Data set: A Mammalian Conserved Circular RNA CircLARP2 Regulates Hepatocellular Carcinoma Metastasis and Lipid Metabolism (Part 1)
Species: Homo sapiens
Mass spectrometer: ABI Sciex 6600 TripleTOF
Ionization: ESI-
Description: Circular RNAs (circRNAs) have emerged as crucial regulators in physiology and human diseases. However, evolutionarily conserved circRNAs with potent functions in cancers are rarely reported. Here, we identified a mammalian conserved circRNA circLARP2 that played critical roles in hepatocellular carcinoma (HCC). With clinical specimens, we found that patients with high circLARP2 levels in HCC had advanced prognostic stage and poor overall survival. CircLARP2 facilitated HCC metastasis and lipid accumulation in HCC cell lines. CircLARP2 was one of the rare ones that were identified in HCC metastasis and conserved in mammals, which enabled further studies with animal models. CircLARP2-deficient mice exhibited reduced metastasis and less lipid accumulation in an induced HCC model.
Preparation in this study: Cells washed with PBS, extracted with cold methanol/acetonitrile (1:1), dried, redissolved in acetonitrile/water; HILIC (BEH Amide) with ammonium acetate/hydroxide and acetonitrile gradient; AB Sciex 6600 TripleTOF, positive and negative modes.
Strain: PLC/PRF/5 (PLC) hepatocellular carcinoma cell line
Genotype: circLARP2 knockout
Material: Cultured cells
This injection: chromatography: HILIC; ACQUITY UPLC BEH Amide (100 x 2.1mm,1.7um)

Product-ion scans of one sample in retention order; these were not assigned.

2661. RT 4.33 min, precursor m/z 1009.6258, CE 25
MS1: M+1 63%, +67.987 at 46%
595.427: 100; 385.194: 61; 805.663: 32; 301.948: 20; 98.948: 14; 207.857: 13; 294.698: 12; 444.260: 11; 111.017: 10

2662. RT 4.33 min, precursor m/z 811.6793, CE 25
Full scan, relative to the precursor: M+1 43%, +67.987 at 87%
533.458: 100; 255.234: 86; 811.684: 23; 301.952: 19; 96.057: 11; 126.877: 11; 467.755: 11

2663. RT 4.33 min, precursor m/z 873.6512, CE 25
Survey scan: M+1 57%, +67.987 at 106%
595.429: 100; 805.666: 39; 112.985: 10; 217.943: 8; 499.732: 7

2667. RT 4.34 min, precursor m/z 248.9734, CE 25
112.985: 100; 248.974: 75; 180.912: 10; 180.923: 9

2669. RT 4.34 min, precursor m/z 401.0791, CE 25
112.985: 100; 331.112: 90; 313.185: 66; 357.090: 54; 357.175: 44; 313.100: 44; 301.906: 22; 174.955: 17; 248.906: 16; 356.160: 15; 293.760: 14; 178.861: 14; 311.666: 13

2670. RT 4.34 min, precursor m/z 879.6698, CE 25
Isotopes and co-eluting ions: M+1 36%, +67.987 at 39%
323.220: 100; 255.233: 90; 533.458: 88; 215.899: 28; 850.632: 20; 423.972: 19; 142.007: 18; 250.149: 17; 323.920: 17; 193.961: 16; 121.131: 14

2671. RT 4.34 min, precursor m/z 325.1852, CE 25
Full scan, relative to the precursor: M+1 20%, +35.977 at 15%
325.185: 100; 189.008: 17; 146.961: 8; 301.948: 7; 174.956: 6; 144.943: 5; 278.123: 4; 183.863: 4; 257.240: 4; 154.074: 3; 153.855: 3

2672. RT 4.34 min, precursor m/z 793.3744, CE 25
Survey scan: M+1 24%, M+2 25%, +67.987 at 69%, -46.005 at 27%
725.386: 100; 385.193: 79; 515.153: 69; 582.529: 27; 189.956: 24; 174.956: 23; 451.462: 23; 289.750: 23; 124.951: 20

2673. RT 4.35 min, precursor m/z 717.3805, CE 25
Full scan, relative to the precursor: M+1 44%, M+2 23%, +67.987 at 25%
255.114: 100; 355.075: 94; 215.189: 73; 571.415: 61; 229.136: 42; 131.122: 31

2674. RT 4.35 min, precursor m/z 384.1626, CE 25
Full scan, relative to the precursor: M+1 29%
112.985: 100; 248.903: 49; 358.185: 33; 116.928: 17; 180.973: 14; 180.900: 12; 115.921: 12; 245.184: 10; 217.945: 10

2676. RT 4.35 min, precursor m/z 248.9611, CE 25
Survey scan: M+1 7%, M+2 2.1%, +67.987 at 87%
112.985: 100; 180.912: 13; 180.924: 8

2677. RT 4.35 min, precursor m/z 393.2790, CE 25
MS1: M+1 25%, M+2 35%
325.184: 100; 215.128: 84; 310.339: 79; 217.797: 79; 310.895: 76; 155.013: 68; 188.951: 67

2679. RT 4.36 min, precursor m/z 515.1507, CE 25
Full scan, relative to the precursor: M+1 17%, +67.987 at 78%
174.956: 100; 385.192: 48; 515.151: 36; 242.944: 24; 146.960: 8

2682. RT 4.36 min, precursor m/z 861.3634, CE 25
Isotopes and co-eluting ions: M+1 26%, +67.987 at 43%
725.387: 100; 515.154: 99; 385.194: 86; 174.956: 55; 361.347: 41; 351.087: 41; 758.397: 41; 150.894: 36; 632.254: 36; 414.469: 35; 213.032: 32

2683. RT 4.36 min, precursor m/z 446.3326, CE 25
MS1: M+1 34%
446.333: 100; 174.956: 79; 242.944: 39; 357.176: 13; 401.165: 13; 103.919: 9; 310.872: 6; 313.186: 6; 376.658: 5; 298.127: 5

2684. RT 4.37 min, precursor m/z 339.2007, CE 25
339.202: 100; 158.927: 6; 203.938: 6; 271.228: 5; 110.978: 5; 139.066: 5; 288.904: 5; 117.840: 4

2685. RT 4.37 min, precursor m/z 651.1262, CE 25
515.150: 100; 174.956: 54; 242.943: 33; 395.189: 32; 304.916: 30; 385.194: 28; 416.458: 13; 255.114: 13; 126.969: 12; 114.000: 12; 403.782: 12

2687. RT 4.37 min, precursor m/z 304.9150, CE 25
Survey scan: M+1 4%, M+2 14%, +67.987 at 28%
174.956: 100; 146.961: 18

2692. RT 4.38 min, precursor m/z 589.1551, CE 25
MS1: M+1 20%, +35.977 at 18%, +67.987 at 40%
385.191: 100; 174.956: 77; 248.961: 23; 112.985: 17; 242.943: 13; 216.271: 12; 180.971: 9; 246.888: 8; 364.333: 8; 276.256: 8; 226.243: 7

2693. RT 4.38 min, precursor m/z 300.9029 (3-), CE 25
164.927: 100; 174.956: 18; 255.234: 14; 186.939: 9; 232.917: 9; 214.135: 8; 254.928: 8

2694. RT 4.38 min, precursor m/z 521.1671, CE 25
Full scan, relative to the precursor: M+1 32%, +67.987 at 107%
385.192: 100; 174.956: 64; 112.985: 45; 248.960: 16; 180.973: 15; 316.889: 14; 215.127: 9; 146.961: 7; 248.903: 7; 131.066: 5

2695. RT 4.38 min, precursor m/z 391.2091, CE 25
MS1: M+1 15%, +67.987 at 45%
391.209: 100; 254.925: 40; 347.146: 35; 112.985: 25; 323.222: 20; 174.955: 18; 213.833: 17; 255.234: 14; 102.956: 13; 186.929: 10; 176.983: 7

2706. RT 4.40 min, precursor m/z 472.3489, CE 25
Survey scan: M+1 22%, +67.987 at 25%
472.349: 100; 268.887: 5; 174.956: 4; 431.880: 3; 100.043: 3; 263.987: 3

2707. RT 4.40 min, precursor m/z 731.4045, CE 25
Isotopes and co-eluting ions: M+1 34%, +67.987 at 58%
385.192: 100; 595.427: 53; 112.985: 33; 214.054: 23; 174.956: 23; 184.152: 19

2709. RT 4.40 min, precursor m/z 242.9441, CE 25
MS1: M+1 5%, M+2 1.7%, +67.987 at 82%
174.956: 100; 146.961: 26

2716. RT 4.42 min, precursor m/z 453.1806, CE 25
112.985: 100; 180.973: 33; 385.192: 31; 248.962: 24; 248.903: 20; 174.956: 15; 316.892: 12; 301.904: 4

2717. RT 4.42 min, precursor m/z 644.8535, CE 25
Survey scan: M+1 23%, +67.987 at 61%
304.915: 100; 174.956: 28; 515.157: 12; 372.902: 11; 548.807: 11; 278.171: 10; 292.682: 10; 419.088: 10; 98.020: 9

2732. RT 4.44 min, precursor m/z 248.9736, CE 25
112.985: 100; 248.974: 87; 180.912: 13; 180.923: 7

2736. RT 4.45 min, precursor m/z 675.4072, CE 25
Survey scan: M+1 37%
255.115: 100; 229.135: 53; 114.037: 31; 597.433: 30; 174.056: 20; 463.967: 17; 482.258: 16; 262.250: 14

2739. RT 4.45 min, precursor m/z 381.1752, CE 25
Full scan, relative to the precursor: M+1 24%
381.176: 100; 116.928: 20; 174.955: 12; 215.004: 11; 176.961: 9; 99.925: 8; 115.920: 7; 170.813: 5; 113.153: 5

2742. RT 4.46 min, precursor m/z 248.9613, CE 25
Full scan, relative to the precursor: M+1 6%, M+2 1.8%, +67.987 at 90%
112.985: 100; 180.912: 12; 180.923: 8

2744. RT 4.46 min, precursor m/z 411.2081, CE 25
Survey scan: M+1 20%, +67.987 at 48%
411.208: 100; 381.196: 7; 383.215: 6; 274.906: 2; 206.915: 2; 206.973: 2; 174.957: 1; 108.006: 1; 282.686: 1; 363.192: 1; 236.808: 1; 309.943: 1; 155.992: 1; 144.174: 1; 169.000: 1

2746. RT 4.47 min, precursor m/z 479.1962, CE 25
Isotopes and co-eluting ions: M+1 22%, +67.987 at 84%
411.208: 100; 174.956: 33; 274.904: 13; 411.146: 6; 215.098: 6; 206.916: 4

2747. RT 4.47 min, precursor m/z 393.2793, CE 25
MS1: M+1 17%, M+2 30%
213.992: 100; 325.185: 57; 89.023: 53; 262.936: 44; 278.917: 42; 188.951: 35; 84.104: 31; 77.945: 30

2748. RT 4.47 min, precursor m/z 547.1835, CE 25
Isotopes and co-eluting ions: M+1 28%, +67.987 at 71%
411.208: 100; 174.956: 51; 214.019: 6; 274.904: 5; 146.960: 4; 342.889: 4; 242.944: 4

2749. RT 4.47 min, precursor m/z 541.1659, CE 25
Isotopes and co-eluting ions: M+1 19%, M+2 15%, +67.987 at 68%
174.956: 100; 411.208: 84; 541.167: 61; 146.961: 8; 378.881: 5; 481.894: 5; 268.887: 5

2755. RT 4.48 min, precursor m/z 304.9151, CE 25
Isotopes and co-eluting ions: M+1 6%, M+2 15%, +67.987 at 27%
174.956: 100; 146.961: 16

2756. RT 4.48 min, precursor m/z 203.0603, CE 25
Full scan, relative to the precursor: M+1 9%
161.013: 100; 203.060: 21; 118.966: 10; 114.938: 8; 156.999: 7

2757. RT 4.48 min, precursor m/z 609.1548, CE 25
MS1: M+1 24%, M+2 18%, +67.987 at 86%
541.168: 100; 174.956: 69; 411.209: 38; 304.914: 23; 475.684: 12

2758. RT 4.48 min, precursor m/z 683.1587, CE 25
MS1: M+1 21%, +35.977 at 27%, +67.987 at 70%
411.208: 100; 174.956: 87; 242.944: 27; 479.194: 19; 468.498: 13; 215.919: 11; 90.126: 9
